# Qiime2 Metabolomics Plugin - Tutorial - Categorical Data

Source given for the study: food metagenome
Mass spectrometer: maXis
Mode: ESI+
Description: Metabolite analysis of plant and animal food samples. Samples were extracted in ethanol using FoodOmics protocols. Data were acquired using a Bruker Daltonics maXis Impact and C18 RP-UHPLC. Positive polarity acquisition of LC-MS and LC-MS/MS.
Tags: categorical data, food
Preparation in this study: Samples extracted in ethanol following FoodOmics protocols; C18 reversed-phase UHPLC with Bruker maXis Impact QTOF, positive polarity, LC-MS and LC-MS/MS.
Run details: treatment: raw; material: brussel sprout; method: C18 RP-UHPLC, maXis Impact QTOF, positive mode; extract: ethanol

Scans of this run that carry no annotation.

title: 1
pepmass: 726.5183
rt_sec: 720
x: [81.0695,95.0867,107.0865,109.1013,121.1007,123.1168,133.1021,135.1171,147.1173,148.9977,149.1339,155.0108,183.0424,201.0532,261.2209,263.2365,265.2540,335.2616,337.2762,339.2896,575.4958,596.4736,597.4814,598.4852,599.5042,600.5092,601.5115,723.4862]
h: [0.02,0.04,0.03,0.04,0.04,0.03,0.03,0.05,0.03,0.10,0.04,0.03,0.10,0.03,0.04,0.08,0.03,0.03,0.09,0.05,0.04,0.03,0.08,0.03,1.00,0.42,0.09,0.10]

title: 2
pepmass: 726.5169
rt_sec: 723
x: [95.0868,107.0838,109.1019,119.0860,121.1015,123.1162,135.1158,147.1157,148.9962,149.1319,155.0107,183.0415,201.0518,261.2219,263.2375,265.2551,335.2587,337.2747,338.2790,339.2883,575.4985,597.4806,598.4863,599.5048,600.5072,601.5120,723.4900,724.4844]
h: [0.07,0.02,0.04,0.02,0.04,0.02,0.06,0.02,0.10,0.02,0.03,0.11,0.03,0.05,0.04,0.04,0.03,0.07,0.02,0.06,0.02,0.08,0.02,1.00,0.37,0.08,0.07,0.02]

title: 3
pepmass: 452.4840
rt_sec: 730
x: [200.2007,228.2320,284.2960,452.4849]
h: [0.04,0.11,0.03,1.00]

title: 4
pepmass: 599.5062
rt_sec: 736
x: [83.0864,93.0739,95.0848,109.0999,113.0937,121.0986,123.0816,133.0993,135.1182,149.1333,163.1491,175.1476,247.2451,261.2198,265.2540,599.5049]
h: [0.06,0.07,0.12,0.11,0.06,0.11,0.07,0.06,0.14,0.09,0.09,0.05,0.06,0.07,0.13,1.00]

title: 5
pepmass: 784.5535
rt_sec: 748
x: [109.0996,123.1116,183.0404,184.0737,203.0266,225.0456,261.2204,265.2515,317.2479,335.1556,335.2599,336.1600,337.1404,339.2894,573.4890,599.5048,600.5084,601.5092,661.4279,662.4339]
h: [0.02,0.02,0.10,0.11,0.02,0.02,0.05,0.08,0.03,0.03,0.03,0.02,0.02,0.04,0.05,1.00,0.45,0.06,0.03,0.03]

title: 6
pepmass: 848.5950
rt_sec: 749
x: [123.0915,124.0871,125.0816,127.0861,147.1121,339.2926,599.5051,600.5069,601.5084]
h: [0.28,1.00,0.34,0.04,0.04,0.04,0.66,0.39,0.06]

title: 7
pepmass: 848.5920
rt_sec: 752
x: [123.0898,124.0871,125.0819,126.0844,127.0852,150.1007,183.0412,265.2515,339.2907,340.2990,599.5014,600.5095,601.5071,845.5131]
h: [0.16,1.00,0.30,0.04,0.03,0.03,0.03,0.03,0.03,0.03,0.49,0.22,0.04,0.03]

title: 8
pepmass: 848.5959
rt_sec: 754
x: [122.0944,123.0920,124.0866,125.0819,126.0836,152.0847,155.0146,183.0446,339.2885,599.5058,600.5050,601.4893]
h: [0.04,0.14,1.00,0.43,0.06,0.05,0.05,0.05,0.04,0.60,0.32,0.04]

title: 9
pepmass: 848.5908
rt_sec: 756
x: [95.0859,121.0992,123.0913,124.0868,125.0820,126.0865,127.0859,135.1137,183.0425,261.2157,599.5029,600.4516,600.5084,601.5121]
h: [0.04,0.04,0.18,1.00,0.41,0.03,0.04,0.03,0.07,0.04,0.57,0.04,0.24,0.06]

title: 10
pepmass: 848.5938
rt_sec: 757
x: [123.0900,124.0871,125.0832,135.1191,599.5050,600.5080,601.5007]
h: [0.19,1.00,0.41,0.03,0.59,0.32,0.07]

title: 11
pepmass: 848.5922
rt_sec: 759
x: [123.0915,124.0871,125.0838,126.0680,127.0852,129.1003,148.0917,183.0481,261.2187,265.2516,340.2964,599.5035,600.5041,601.5109]
h: [0.13,1.00,0.22,0.03,0.04,0.03,0.03,0.03,0.04,0.03,0.03,0.51,0.20,0.09]

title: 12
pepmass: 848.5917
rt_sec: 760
x: [123.0923,124.0866,125.0850,261.2201,599.5030,600.5070,601.5132]
h: [0.14,1.00,0.19,0.03,0.47,0.25,0.05]

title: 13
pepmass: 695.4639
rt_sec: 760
x: [93.0690,95.0849,97.1012,109.1018,120.9663,121.1010,135.1169,149.1344,159.1167,183.0413,239.2388,261.2206,313.2732,317.2506,335.2602,573.4041,573.4876,574.4946,575.5018,576.5104,595.4670,597.4828,598.4825,599.5030,676.6260,693.4409,695.4590]
h: [0.02,0.04,0.02,0.04,0.03,0.03,0.04,0.03,0.02,0.05,0.08,0.09,0.08,0.03,0.08,0.03,1.00,0.18,0.08,0.06,0.06,0.10,0.05,0.03,0.02,0.02,0.09]

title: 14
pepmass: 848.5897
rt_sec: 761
x: [122.0979,123.0913,124.0864,125.0827,126.0677,127.0876,183.0400,339.2852,599.5040,600.5104,601.5027]
h: [0.04,0.24,1.00,0.21,0.03,0.04,0.03,0.03,0.47,0.28,0.03]

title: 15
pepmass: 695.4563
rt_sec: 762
x: [95.0848,109.1007,120.9661,121.1003,123.1189,149.1332,161.1332,183.0422,233.2279,239.2372,243.2168,261.2192,313.2722,317.2466,335.2570,573.4896,574.4908,575.5021,576.4966,595.4686,597.4876,598.4975,695.4633]
h: [0.02,0.03,0.03,0.04,0.02,0.03,0.03,0.07,0.02,0.05,0.02,0.05,0.11,0.05,0.05,1.00,0.14,0.08,0.02,0.04,0.07,0.04,0.07]

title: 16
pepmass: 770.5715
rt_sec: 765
x: [74.0606,109.1025,121.0992,123.1138,148.9979,149.1308,167.0080,183.0407,195.0044,261.2274,265.2483,335.2576,339.2863,465.2519,467.2566,487.2290,491.2415,493.2632,573.4879,599.5052,600.5070,601.5200,625.5195,626.5244,647.5032,648.5012]
h: [0.05,0.05,0.09,0.05,0.62,0.07,0.05,0.13,0.12,0.05,0.07,0.07,0.11,0.07,0.05,0.06,0.05,0.05,0.09,1.00,0.52,0.10,0.22,0.12,0.59,0.19]

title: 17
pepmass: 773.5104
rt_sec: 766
x: [109.0935,148.9971,167.0054,183.0406,265.2507,335.2600,339.2895,465.2406,467.2561,468.2393,573.4881,574.4967,599.5046,600.5057,601.5100,625.5196,626.5198,645.4919,647.5045,648.5026,649.5131,665.5043,769.4653,770.4796,771.4861,773.5099]
h: [0.04,1.00,0.06,0.11,0.06,0.12,0.05,0.07,0.10,0.04,0.07,0.07,0.70,0.38,0.11,0.33,0.15,0.04,0.71,0.25,0.04,0.05,0.05,0.13,0.10,0.75]

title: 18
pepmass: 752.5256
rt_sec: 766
x: [93.0690,109.1029,121.1002,148.9973,149.1350,150.0014,151.0036,175.1500,183.0448,261.2218,289.2551,569.4990,573.4924,600.5072,601.5122,602.5181,621.4843,622.4904,623.4932,624.4984,625.5200,626.5228,627.5298,641.5013,748.4984,748.6425,749.4984,750.5049]
h: [0.05,0.06,0.08,0.70,0.06,0.16,0.07,0.06,0.12,0.07,0.08,0.05,0.06,0.11,0.33,0.05,0.07,0.27,0.56,0.12,1.00,0.47,0.10,0.05,0.16,0.05,0.76,0.20]

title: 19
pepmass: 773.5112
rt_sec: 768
x: [135.1167,148.9978,167.0095,183.0419,339.2839,465.2394,467.2488,493.2726,573.4834,599.5071,600.5067,625.5196,626.5294,627.5227,647.5017,648.5070,649.5089,650.5123,770.4879,771.4443,773.5093]
h: [0.04,1.00,0.08,0.07,0.04,0.04,0.05,0.05,0.07,0.48,0.26,0.30,0.12,0.04,0.90,0.40,0.06,0.04,0.12,0.04,0.98]

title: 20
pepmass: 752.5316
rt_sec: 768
x: [95.0857,109.0995,121.1009,135.1151,148.9972,150.0009,151.0004,183.0409,201.0566,261.2233,263.2343,291.2726,335.2608,337.2743,466.2333,600.5057,601.5080,622.4869,623.4919,624.4929,625.5211,626.4568,626.5234,627.5248,748.4976,749.5015,749.6513,750.5056]
h: [0.05,0.06,0.06,0.05,0.44,0.04,0.05,0.06,0.06,0.05,0.05,0.06,0.05,0.10,0.04,0.09,0.16,0.11,0.39,0.07,1.00,0.05,0.49,0.16,0.11,0.49,0.05,0.11]

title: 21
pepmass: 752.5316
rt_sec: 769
x: [95.0852,107.0863,109.0990,135.1157,148.9974,149.1331,150.0034,151.0033,183.0417,263.2384,289.2517,291.2690,337.2754,363.2924,365.3096,467.2402,600.5040,601.5118,622.4875,623.4933,624.5002,625.5192,626.5222,627.5217,641.5046,748.4951,749.5008,750.4954]
h: [0.04,0.04,0.03,0.05,0.42,0.04,0.05,0.03,0.13,0.03,0.07,0.04,0.05,0.06,0.06,0.03,0.08,0.10,0.07,0.25,0.06,1.00,0.42,0.09,0.05,0.05,0.36,0.07]

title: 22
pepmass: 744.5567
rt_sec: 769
x: [109.1004,121.1005,135.1149,148.9972,167.0075,265.2529,465.2385,466.2431,469.2715,487.2775,573.4881,574.4881,599.5046,600.5095,601.5126,619.4747,621.4866,622.4902,623.4994,639.4991]
h: [0.03,0.02,0.02,1.00,0.10,0.04,0.13,0.03,0.05,0.03,0.09,0.04,0.43,0.12,0.02,0.02,0.80,0.24,0.03,0.04]

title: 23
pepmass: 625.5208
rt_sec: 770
x: [331.9519,393.9746,413.9800,455.9860,477.9866,540.0069,558.0209,622.0286,623.0319,623.3783,625.5137]
h: [0.03,0.04,0.03,0.03,0.03,0.10,0.04,1.00,0.26,0.08,0.02]

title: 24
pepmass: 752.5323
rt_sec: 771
x: [95.0865,109.1011,121.1006,123.1178,135.1153,148.9974,155.0113,183.0415,225.0412,261.2217,263.2419,289.2563,291.2665,335.2617,337.2702,363.2914,365.3012,600.5053,601.5098,622.4886,623.4913,624.4916,625.5196,626.5220,627.5238,748.4985,749.5007,750.5079]
h: [0.05,0.03,0.04,0.03,0.05,0.23,0.03,0.05,0.03,0.04,0.03,0.05,0.03,0.03,0.03,0.05,0.04,0.04,0.09,0.07,0.17,0.05,1.00,0.38,0.10,0.05,0.28,0.07]

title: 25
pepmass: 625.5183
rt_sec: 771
x: [393.9708,415.9712,455.9908,475.9910,477.9909,540.0071,541.0120,558.0175,622.0287,623.0288,623.3798,625.5202]
h: [0.02,0.02,0.02,0.03,0.06,0.12,0.03,0.03,1.00,0.26,0.08,0.04]

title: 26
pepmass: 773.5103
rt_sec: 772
x: [109.1007,121.0982,135.1170,147.1173,148.9971,150.0022,167.0070,183.0433,465.2404,467.2575,468.2563,493.2728,495.2811,573.4891,599.5055,600.5071,625.5175,626.5167,627.5312,647.5017,648.5035,649.5076,665.5059,666.5247,770.4791,771.4445,771.4786,773.5076]
h: [0.03,0.02,0.03,0.03,1.00,0.03,0.05,0.04,0.05,0.06,0.02,0.03,0.02,0.05,0.20,0.08,0.23,0.12,0.04,0.72,0.29,0.11,0.04,0.02,0.04,0.02,0.02,0.94]

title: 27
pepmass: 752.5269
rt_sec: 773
x: [95.0846,109.1014,121.1005,123.1152,135.1154,148.9968,149.1321,151.0014,183.0415,261.2216,289.2537,291.2664,335.2520,337.2740,345.2771,363.2887,365.3073,600.5070,601.5042,622.4880,623.4951,624.5007,625.5200,626.5229,627.5225,748.5043,749.5034,750.5021]
h: [0.03,0.04,0.05,0.03,0.03,0.20,0.03,0.03,0.09,0.04,0.05,0.04,0.03,0.04,0.03,0.05,0.04,0.03,0.05,0.07,0.16,0.05,1.00,0.37,0.12,0.05,0.20,0.05]

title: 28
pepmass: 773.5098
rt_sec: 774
x: [67.0548,95.0854,121.1016,135.1176,148.9976,150.0037,167.0092,183.0416,339.2877,465.2374,467.2529,493.2714,573.4919,574.4924,599.5052,600.5106,601.5101,625.5193,626.5222,627.5217,647.5015,648.5052,649.5068,665.5120,770.4834,771.4838,773.5084]
h: [0.02,0.02,0.04,0.03,1.00,0.03,0.07,0.02,0.03,0.06,0.07,0.03,0.03,0.02,0.16,0.11,0.03,0.31,0.11,0.04,0.81,0.45,0.11,0.04,0.04,0.03,1.00]

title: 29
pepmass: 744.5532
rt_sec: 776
x: [121.1009,135.1181,148.9970,149.1321,167.0083,183.0401,265.2522,465.2353,466.2321,467.2530,469.2720,487.2825,573.4885,574.4904,599.5035,600.5094,601.5139,617.4460,619.4643,621.4859,622.4895,623.4966,639.4945]
h: [0.04,0.03,1.00,0.03,0.08,0.02,0.04,0.12,0.02,0.03,0.04,0.03,0.12,0.03,0.39,0.16,0.04,0.03,0.03,0.85,0.25,0.04,0.03]

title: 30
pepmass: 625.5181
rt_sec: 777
x: [477.9905,540.0073,558.0205,622.0291,623.0308,623.3752,625.5168]
h: [0.04,0.12,0.02,1.00,0.24,0.08,0.06]

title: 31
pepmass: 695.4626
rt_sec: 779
x: [81.0705,95.0853,107.0864,109.1012,119.0861,120.9655,121.1014,123.1183,135.1179,149.1318,183.0416,201.0499,239.2364,243.2124,261.2205,313.2732,317.2507,335.2573,573.4877,574.4910,575.5020,576.5087,597.4868,598.4866,695.4614]
h: [0.02,0.04,0.02,0.04,0.02,0.03,0.03,0.02,0.04,0.04,0.08,0.03,0.06,0.02,0.09,0.08,0.03,0.06,1.00,0.16,0.11,0.04,0.11,0.02,0.05]

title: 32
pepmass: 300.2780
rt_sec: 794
x: [58.0678,81.0704,83.0855,84.0796,123.1152,139.0722,140.1429,141.1463,166.0969,171.1261,192.8737,193.1129,205.1219,209.1512,210.1544,235.1672,236.1694,259.1663,261.1812,262.1814,263.7309,264.2373,275.1985,276.1956]
h: [0.08,0.02,0.03,0.02,0.07,0.03,1.00,0.12,0.02,0.16,0.03,0.03,0.04,0.67,0.07,0.67,0.10,0.10,0.17,0.02,0.23,0.07,0.28,0.03]
